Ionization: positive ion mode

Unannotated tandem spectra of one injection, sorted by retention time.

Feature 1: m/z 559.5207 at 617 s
+++, > 20 % | 559.516
+, ≤ 5 % | 557.512,557.306,557.241,556.874,523.336,507.391,500.741,499.437,493.884,489.498,435.245,420.952,390.149,355.997,354.940,351.915,351.029,343.035,286.951,283.180,269.137,267.106,265.142,261.133,252.128,224.090,223.098,203.069,177.014,173.080,158.985,151.034,138.060,136.947,90.977

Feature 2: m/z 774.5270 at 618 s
+++, > 20 % | 774.527,772.613,771.612,771.535,770.620,551.713,467.303,175.132
++, 5–20 % | 772.207,766.423,755.174,736.484,735.501,734.113,640.414,610.152,578.736,545.564,535.042,525.691,524.015,522.925,513.001,496.844,491.322,454.966,454.210,423.171,409.265,398.960,379.231,350.959,317.199,291.205,275.996,273.185

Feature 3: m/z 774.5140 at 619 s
+++, > 20 % | 772.635,772.277,771.890,771.766,771.254,770.871,770.624,769.987,755.183,753.078,752.527,726.496,726.152,725.492,709.482,669.951,642.444,639.413,637.546,629.912,591.071,569.032,503.392,496.325,458.291,441.294,416.264,351.227,340.024,293.956,286.952,264.183,214.139,195.100,181.078,120.984

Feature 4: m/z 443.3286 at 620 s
+++, > 20 % | 443.333
++, 5–20 % | 441.336,203.019
+, ≤ 5 % | 441.018,424.104,390.216,382.848,377.274,375.802,326.255,321.128,308.154,295.145,271.961,239.120,237.108,183.008,181.092,179.103,132.985

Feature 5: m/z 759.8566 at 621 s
+++, > 20 % | 759.850,757.615
++, 5–20 % | 758.156,757.713,757.129,756.045,753.885,753.596,739.741,689.530,670.435,651.916,641.430,628.087,623.747,592.960,587.017,555.001,553.863,532.347,513.353,466.300,429.285,402.273,344.127,302.713,294.176,267.181,264.170,250.933,218.106,173.074,157.114,101.068,100.083

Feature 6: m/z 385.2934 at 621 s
+++, > 20 % | 385.293
++, 5–20 % | 383.336,383.275,383.167,320.930,221.080
+, ≤ 5 % | 383.213,383.053,341.155,338.342,326.171,318.177,291.157,284.871,254.985,251.119,246.923,181.079,135.002,129.991,123.044,119.001,99.081,82.946,80.953

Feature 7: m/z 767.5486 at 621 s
+++, > 20 % | 765.844,765.696,765.586,765.406,764.531,742.490,651.690,628.533,613.351,611.916,603.447,571.362,549.608,545.401,524.381,488.304,482.318,478.668,478.306,458.283,454.302,415.195,310.165,302.698,235.159,166.125,159.036,113.095

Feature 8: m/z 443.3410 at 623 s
+++, > 20 % | 441.323,389.714,387.205,386.982,385.301,329.151,315.190,215.060,208.022,173.073,162.905,135.009,90.979
++, 5–20 % | 417.973,399.979,395.999,376.908,323.136,315.132,289.059,287.154,255.056,151.038,113.072

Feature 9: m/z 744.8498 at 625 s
+++, > 20 % | 744.845
++, 5–20 % | 743.104,742.253,741.508,741.188,740.822,725.829,725.752,709.737,622.414,615.447,610.081,541.836,507.266,420.244,351.226,350.981,324.923,305.869,280.898,268.126,267.177,255.050,235.784,204.151,197.078,175.133,123.036,107.968,87.059,81.034

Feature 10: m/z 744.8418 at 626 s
+++, > 20 % | 744.851,741.359
++, 5–20 % | 742.755,742.544,742.273,741.849,741.672,740.492,739.193,725.823,722.999,676.366,674.992,584.737,559.545,525.816,524.368,506.999,505.112,383.183,381.096,357.223,343.899,343.841,329.188,325.222,319.088,312.190,297.236,295.858,244.848,215.157,157.124,155.010,138.067,87.043

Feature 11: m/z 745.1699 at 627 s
+++, > 20 % | 745.179
++, 5–20 % | 743.577,743.534,742.752,742.516,742.241,741.988,736.152,730.506,729.226,727.983,725.834,708.061,609.431,579.476,575.188,564.656,507.040,447.303,443.355,436.001,433.227,418.346,390.254,376.004,335.061,291.024,274.190,273.185,233.170,195.805,99.079

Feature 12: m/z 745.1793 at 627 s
+++, > 20 % | 745.177
++, 5–20 % | 743.607,743.518,743.011,742.550,742.505,741.141,725.853,725.785,724.523,711.152,674.969,646.489,635.140,563.084,481.186,445.285,440.958,414.303,371.228,246.191,217.106,108.081,99.084
+, ≤ 5 % | 720.016,696.458,686.108,648.652,479.999,468.288,391.153,331.227,305.241,137.041,135.102,117.088

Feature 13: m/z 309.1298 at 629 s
+++, > 20 % | 309.129
++, 5–20 % | 307.159,288.119,266.093,249.106,232.971,205.181,197.135,186.984,169.080,150.898,137.066
+, ≤ 5 % | 227.978,154.022,116.970

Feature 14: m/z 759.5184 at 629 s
+++, > 20 % | 759.524
++, 5–20 % | 757.914,757.608,756.991,756.170,755.502,748.666,740.022,709.890,654.424,615.971,513.003,512.688,489.298,454.962,415.936,396.927,365.772,325.887,307.952,302.216,293.140,273.195,271.163,267.163,238.995,226.951,215.142,206.137,175.135,159.138,101.095,101.068

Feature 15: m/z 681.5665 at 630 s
+++, > 20 % | 681.566
++, 5–20 % | 680.034,679.500,679.328,663.445,623.406,620.022,563.860,552.015,543.299,528.268,516.028,495.265,463.991,412.321,395.016,379.176,379.149,378.984,337.174,317.007,285.067,191.065,182.896,175.033,129.989,117.092,101.071

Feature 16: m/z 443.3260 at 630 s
+++, > 20 % | 441.752,441.322,440.289,423.962,397.835,385.298,377.298,377.068,335.225,333.092,325.157,308.038,305.976,221.115,219.024,218.997,214.060,209.019,197.080,181.085,176.069,173.082,156.986,142.977,109.077
